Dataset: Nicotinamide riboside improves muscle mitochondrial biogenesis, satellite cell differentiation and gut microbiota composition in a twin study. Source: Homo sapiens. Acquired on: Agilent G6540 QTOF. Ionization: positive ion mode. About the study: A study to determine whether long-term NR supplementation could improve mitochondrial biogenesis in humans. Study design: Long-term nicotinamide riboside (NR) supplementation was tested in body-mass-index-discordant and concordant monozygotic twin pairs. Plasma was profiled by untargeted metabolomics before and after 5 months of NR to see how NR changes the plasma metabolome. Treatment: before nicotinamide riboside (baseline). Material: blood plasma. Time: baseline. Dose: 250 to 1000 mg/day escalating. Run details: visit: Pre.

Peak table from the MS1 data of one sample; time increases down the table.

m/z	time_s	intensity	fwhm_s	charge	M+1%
136.051	229	5.0e2	5	-	-
347.314	229	4.5e2	15	-	-
155.117	229	4.0e2	12	-	-
614.484	229	1.6e3	65	-	-
428.337	229	1.0e3	20	-	-
109.076	229	6.1e2	6	-	-
229.198	229	5.2e2	9	-	-
688.520	229	4.6e2	33	-	-
243.288	230	8.0e2	21	-	-
281.090	230	5.1e2	22	-	-
133.076	230	5.1e2	4	-	-
352.325	230	4.6e2	6	-	-
242.224	230	4.5e2	4	-	-
365.345	230	4.1e2	11	-	-
218.078	230	4.0e2	4	-	-
537.535	230	1.1e3	23	-	-
136.112	230	1.0e3	12	-	-
422.347	230	4.7e2	5	-	-
127.086	230	3.9e2	10	-	-
282.145	230	3.8e2	8	-	-
600.468	231	1.1e3	43	-	-
158.153	231	8.2e2	18	-	-
176.111	231	5.2e2	8	-	-
484.405	231	4.3e2	4	-	-
146.114	232	1.1e3	4	-	-
658.510	232	1.0e3	48	-	-
272.230	232	6.3e2	7	-	-
189.054	232	3.8e2	7	-	-
96.921	233	9.2e2	15	-	-
464.193	233	9.2e2	7	1	48
199.131	233	7.8e2	5	-	-
98.918	233	5.4e2	9	-	-
541.450	233	8.2e2	12	-	-
285.298	233	7.8e2	22	-	-
672.524	233	4.5e2	35	-	-
283.173	233	3.9e2	8	-	-
364.341	234	1.5e3	42	-	-
251.187	234	5.8e2	31	-	-
358.092	234	5.5e2	16	-	-
340.349	234	5.0e2	9	-	-
466.294	234	4.9e2	9	-	-
89.059	234	4.1e2	5	-	-
290.285	234	4.0e2	15	-	-
350.326	235	1.9e3	61	-	-
243.135	235	6.3e2	9	-	-
585.476	235	4.8e2	38	-	-
142.098	235	4.4e2	7	-	-
224.176	235	4.3e2	4	-	-
356.076	235	4.1e2	18	-	-
308.295	235	1.5e3	32	1	28
439.382	235	1.3e3	58	-	-
226.183	235	7.2e2	4	-	-
111.056	235	6.2e2	8	-	-
185.164	235	5.2e2	12	-	-
311.314	236	1.0e3	18	-	-
377.326	236	1.0e3	40	-	-
199.129	236	9.9e2	18	-	-
425.367	236	9.4e2	13	-	-
229.194	236	6.4e2	4	-	-
428.384	236	6.2e2	29	-	-
319.286	236	6.0e2	11	-	-
375.098	236	5.7e2	12	-	-
153.138	236	5.5e2	13	-	-
243.206	236	4.8e2	8	-	-
237.169	236	4.4e2	8	-	-
212.144	236	1.4e3	13	-	-
280.238	236	4.0e2	5	-	-
703.541	236	4.0e2	10	-	-
234.095	236	3.8e2	8	-	-
122.054	237	8.6e2	8	-	-
333.300	237	7.9e2	17	-	-
195.148	237	4.6e2	10	-	-
422.305	237	3.9e2	6	-	-
615.486	238	6.2e2	37	-	-
256.264	238	4.3e2	10	-	-
227.174	238	1.8e3	11	-	-
262.254	238	5.9e2	6	-	-
200.129	238	5.3e2	6	-	-
325.201	238	4.2e2	9	-	-
494.811	239	7.7e2	7	-	-
210.160	239	6.2e2	13	-	-
454.378	239	5.7e2	3	-	-
167.153	239	4.4e2	6	-	-
174.126	239	4.1e2	15	-	-
616.480	239	3.9e2	10	-	-
540.447	240	1.6e3	59	-	-
628.498	240	8.2e2	13	-	-
409.372	240	7.3e2	26	-	-
422.344	240	4.3e2	4	-	-
133.078	240	3.8e2	7	-	-
129.102	240	1.0e3	18	-	-
199.179	240	5.7e2	18	-	-
453.342	240	5.0e2	10	-	-
350.292	241	4.5e2	6	-	-
394.312	241	3.8e2	4	-	-
139.123	241	1.7e3	34	-	-
256.175	241	6.6e2	18	-	-
208.134	241	6.1e2	31	-	-
391.346	241	5.5e2	4	-	-
229.198	241	5.3e2	34	-	-
280.239	241	4.6e2	11	-	-
556.442	242	1.6e3	64	-	-
243.210	242	6.0e2	6	-	-
157.133	242	6.0e2	9	-	-
223.216	242	5.6e2	11	-	-
197.127	242	5.4e2	10	-	-
380.337	243	1.9e3	56	1	35
377.323	243	9.2e2	5	-	-
336.316	243	7.7e2	20	-	-
702.535	243	6.4e2	28	-	-
131.162	243	5.3e2	23	-	-
195.149	243	4.4e2	4	-	-
257.221	243	4.4e2	9	-	-
212.173	243	4.4e2	12	-	-
163.126	243	4.9e2	7	-	-
213.148	243	4.8e2	4	-	-
272.233	243	4.1e2	17	-	-
156.042	244	2.0e3	6	-	-
235.166	244	2.0e3	4	-	-
140.068	244	1.8e3	4	-	-
176.140	244	1.4e3	7	-	-
212.143	244	1.0e3	4	-	-
351.329	244	7.5e2	31	-	-
155.116	244	5.1e2	11	-	-
365.344	244	4.7e2	10	-	-
347.311	244	4.0e2	5	-	-
266.222	244	9.6e2	17	-	-
193.142	244	7.5e2	16	-	-
252.204	244	6.9e2	2	-	-
168.124	245	7.6e2	4	-	-
157.097	245	6.1e2	4	-	-
453.398	246	8.5e2	55	-	-
295.213	246	5.9e2	6	-	-
89.059	246	4.4e2	9	-	-
337.314	246	4.2e2	6	-	-
210.163	246	4.4e2	9	-	-
59.060	246	4.0e2	10	-	-
242.223	247	8.5e2	23	-	-
213.197	247	5.6e2	42	-	-
257.223	247	4.0e2	5	-	-
402.098	247	3.8e2	3	-	-
679.512	247	1.0e3	18	-	-
282.277	247	9.1e2	12	-	-
497.426	247	6.5e2	17	-	-
237.231	247	5.9e2	8	-	-
312.326	248	1.0e3	43	-	-
239.149	248	9.4e2	20	-	-
498.401	248	4.7e2	14	-	-
344.227	248	4.6e2	10	-	-
127.086	248	4.5e2	9	-	-
664.457	249	1.2e3	32	-	-
226.178	249	6.7e2	6	-	-
146.092	249	5.9e2	3	-	-
237.236	249	5.6e2	7	-	-
282.281	249	4.0e2	9	-	-
309.296	249	3.7e2	11	-	-
322.286	249	6.9e2	11	-	-
122.055	249	4.7e2	9	-	-
325.201	249	4.6e2	9	-	-
115.086	249	4.1e2	10	-	-
349.293	249	4.1e2	7	-	-
143.118	250	1.1e3	19	-	-
175.071	250	5.0e2	3	-	-
266.225	251	6.2e2	5	-	-
283.176	251	5.4e2	7	-	-
126.109	251	5.2e2	10	-	-
237.169	251	4.7e2	16	-	-
680.515	251	4.5e2	23	-	-
710.208	251	4.2e2	27	-	-
185.165	251	4.0e2	8	-	-
89.059	251	4.0e2	8	-	-
224.131	251	9.1e2	12	-	-
347.315	251	3.9e2	4	-	-
358.094	252	5.0e2	10	-	-
209.137	252	3.9e2	6	-	-
211.146	252	5.9e2	11	-	-
453.347	252	5.1e2	9	-	-
183.146	252	4.1e2	9	-	-
84.080	253	1.7e3	4	-	-
174.124	253	8.0e2	2	-	-
565.567	253	6.2e2	15	-	-
234.222	253	5.8e2	7	-	-
158.153	253	5.5e2	7	-	-
223.155	253	4.7e2	4	-	-
175.143	253	4.2e2	7	-	-
145.985	253	4.1e2	12	-	-
199.178	253	4.0e2	6	-	-
258.109	254	1.3e3	4	-	-
226.181	254	8.9e2	4	-	-
243.207	254	6.0e2	14	-	-
155.118	254	5.8e2	16	-	-
131.162	254	4.3e2	18	-	-
149.060	254	1.6e3	4	-	-
103.054	254	8.5e2	4	-	-
193.144	254	7.9e2	7	-	-
285.302	254	4.9e2	5	-	-
547.401	254	4.6e2	3	-	-
395.357	255	1.0e3	34	-	-
828.533	255	8.8e2	4	1	54
615.487	255	6.5e2	6	-	-
364.305	255	5.5e2	4	-	-
126.067	255	5.3e2	2	-	-
354.341	255	4.8e2	19	-	-
529.222	255	4.1e2	3	-	-
170.129	255	4.1e2	14	-	-
142.097	255	1.1e3	3	-	-
156.112	255	5.1e2	7	-	-
333.300	256	6.2e2	11	-	-
381.341	256	5.4e2	10	-	-
566.569	256	4.3e2	17	-	-
184.145	256	3.7e2	7	-	-
244.191	257	1.3e3	42	-	-
316.321	257	7.7e2	31	-	-
157.170	257	5.1e2	13	-	-
181.169	257	4.4e2	48	-	-
244.264	257	4.0e2	7	-	-
391.284	258	1.4e3	29	-	-
312.157	258	8.1e2	10	-	-
172.096	258	7.2e2	4	-	-
312.230	258	4.5e2	2	-	-
174.121	258	4.1e2	6	-	-
384.347	258	1.3e3	61	-	-
428.337	258	8.5e2	12	-	-
495.236	258	6.2e2	3	-	-
364.143	258	5.8e2	19	-	-
435.178	258	5.2e2	7	-	-
289.293	258	4.1e2	7	-	-
659.513	258	4.0e2	18	-	-
188.128	259	1.2e3	2	-	-
794.546	259	1.1e3	4	-	-
394.164	259	9.3e2	4	-	-
424.198	259	7.4e2	4	-	-
199.130	259	6.8e2	22	-	-
197.129	259	5.2e2	5	-	-
206.189	260	5.5e2	4	-	-
372.347	260	4.7e2	3	-	-
365.342	260	4.2e2	5	-	-
237.172	260	6.0e2	3	-	-
432.118	260	5.9e2	4	-	-
141.102	260	5.2e2	14	-	-
249.061	261	1.8e3	3	-	-
115.055	261	1.4e3	4	-	-
249.135	261	1.3e3	4	-	-
375.098	261	1.1e3	5	-	-
688.170	261	9.5e2	2	-	-
408.179	261	7.4e2	12	-	-
541.233	261	6.2e2	4	-	-
446.135	261	5.5e2	6	-	-
196.142	261	4.9e2	7	-	-
346.071	261	4.3e2	5	-	-
473.132	261	4.2e2	7	-	-
116.071	261	4.0e2	6	-	-
142.064	262	1.6e3	3	-	-
227.080	262	1.6e3	3	-	-
170.060	262	1.3e3	4	-	-
196.023	262	8.2e2	4	-	-
520.056	262	8.1e2	4	-	-
702.166	262	7.9e2	2	-	-
475.133	262	7.4e2	3	-	-
218.093	262	7.1e2	4	-	-
867.541	262	6.7e2	2	1	66
644.491	262	5.5e2	12	-	-
309.226	262	5.3e2	8	-	-
157.077	262	4.8e2	4	-	-
117.058	262	1.0e3	4	-	-
156.114	262	9.9e2	11	-	-
359.124	262	8.5e2	18	-	-
226.181	262	6.1e2	10	-	-
428.386	262	4.5e2	9	-	-
290.284	262	3.8e2	7	-	-
115.086	263	6.1e2	6	-	-
430.162	263	5.5e2	21	-	-
171.147	263	5.0e2	6	-	-
202.180	263	4.3e2	9	-	-
223.216	263	4.2e2	11	-	-
398.375	263	3.9e2	4	-	-
103.955	263	1.8e3	27	-	-
392.288	263	5.6e2	18	-	-
109.075	263	4.4e2	24	-	-
72.080	264	1.8e3	4	-	-
111.091	264	4.1e2	12	-	-
227.170	265	8.9e2	6	-	-
378.324	265	6.0e2	12	-	-
538.538	265	5.9e2	11	-	-
363.312	265	5.6e2	23	-	-
153.102	265	4.2e2	7	-	-
282.280	265	3.9e2	9	-	-
168.122	265	7.6e2	43	-	-
351.328	265	6.4e2	14	-	-
344.227	265	3.8e2	16	-	-
469.394	266	6.8e2	6	-	-
180.048	266	5.0e2	5	-	-
145.985	266	4.6e2	16	-	-
96.922	266	4.4e2	10	-	-
188.127	266	3.8e2	6	-	-
435.321	266	3.7e2	6	-	-
601.470	266	3.7e2	8	-	-
114.056	267	1.3e3	22	-	-
383.384	267	6.5e2	6	-	-
199.179	267	3.8e2	10	-	-
281.191	267	3.8e2	6	-	-
157.133	268	7.1e2	5	-	-
195.185	268	4.8e2	16	-	-
251.183	268	6.6e2	5	-	-
225.158	268	4.2e2	4	-	-
173.130	268	4.0e2	5	-	-
288.228	269	5.9e2	3	-	-
146.081	269	1.7e3	2	-	-
202.119	269	1.4e3	6	-	-
263.139	269	1.2e3	2	-	-
272.232	269	6.4e2	11	-	-
225.127	269	5.7e2	5	-	-
672.526	269	5.4e2	8	-	-
312.157	269	4.4e2	10	-	-
176.128	270	1.6e3	4	-	-
358.092	270	7.2e2	10	-	-
243.132	270	5.6e2	12	-	-
171.149	270	5.2e2	10	-	-
256.176	270	5.2e2	2	-	-
193.143	271	7.6e2	13	-	-
396.358	271	4.0e2	8	-	-
208.133	271	7.3e2	3	-	-
794.551	272	7.4e2	4	1	50
295.213	272	6.6e2	17	-	-
89.060	272	5.2e2	11	-	-
392.287	272	4.7e2	11	-	-
262.253	272	4.3e2	12	-	-
160.037	273	1.3e3	3	-	-
251.185	273	9.1e2	21	-	-
391.341	273	5.4e2	23	-	-
615.490	273	4.5e2	5	-	-
158.068	273	1.7e3	15	-	-
469.435	273	5.4e2	3	-	-
280.239	273	4.0e2	7	-	-
227.174	274	9.0e2	15	-	-
229.194	274	7.0e2	3	-	-
257.224	274	5.5e2	5	-	-
111.091	274	6.2e2	5	-	-
224.129	275	1.3e3	23	-	-
212.143	275	1.1e3	9	-	-
226.159	275	8.7e2	9	-	-
428.386	275	7.1e2	13	-	-
122.054	275	6.5e2	7	-	-
256.174	275	5.6e2	7	-	-
158.154	275	4.4e2	8	-	-
300.202	275	4.3e2	6	-	-
144.102	276	1.9e3	4	-	-
336.313	276	5.9e2	7	-	-
170.128	276	4.7e2	8	-	-
210.160	276	7.4e2	9	-	-
472.370	276	4.2e2	3	-	-
541.448	276	4.2e2	13	-	-
378.324	277	5.7e2	6	-	-
381.341	277	5.2e2	13	-	-
203.065	277	6.5e2	9	-	-
181.134	277	5.0e2	10	-	-
288.229	277	4.8e2	6	-	-
398.373	277	4.6e2	5	-	-
707.491	278	8.8e2	7	-	-
497.424	278	6.0e2	12	-	-
141.101	278	5.9e2	6	-	-
225.131	278	5.3e2	2	-	-
322.283	278	4.9e2	4	-	-
180.050	279	1.1e3	9	-	-
222.114	279	1.1e3	13	-	-
272.235	279	7.8e2	6	-	-
196.144	279	3.9e2	7	-	-
566.571	279	3.8e2	9	-	-
239.150	279	1.3e3	3	-	-
80.948	279	8.6e2	6	-	-
377.329	279	7.0e2	6	-	-
435.320	279	6.4e2	5	-	-
644.498	279	5.7e2	7	-	-
237.170	279	5.6e2	6	-	-
272.232	279	5.3e2	6	-	-
358.095	279	4.9e2	7	-	-
282.279	279	4.6e2	10	-	-
155.081	279	4.0e2	6	-	-
105.954	280	1.2e3	4	-	-
382.379	280	1.2e3	7	-	-
708.499	280	5.5e2	4	-	-
365.343	280	4.5e2	9	-	-
250.180	280	6.8e2	6	-	-
171.148	280	4.2e2	7	-	-
615.484	280	3.8e2	4	-	-
355.280	282	1.2e3	2	-	-
1281.258	282	8.7e2	6	-	-
1451.722	282	7.9e2	9	-	-
273.165	282	4.7e2	3	-	-
600.463	282	4.1e2	6	-	-
1212.763	282	1.2e3	10	-	-
872.827	282	1.1e3	9	-	-
1247.762	282	1.0e3	9	-	-
1484.711	282	9.0e2	9	-	-
1383.233	282	5.2e2	8	-	-
1145.283	282	5.0e2	6	-	-
317.193	282	4.7e2	4	-	-
443.333	283	1.4e3	9	1	37
385.291	283	8.7e2	9	-	-
804.841	283	7.9e2	9	-	-
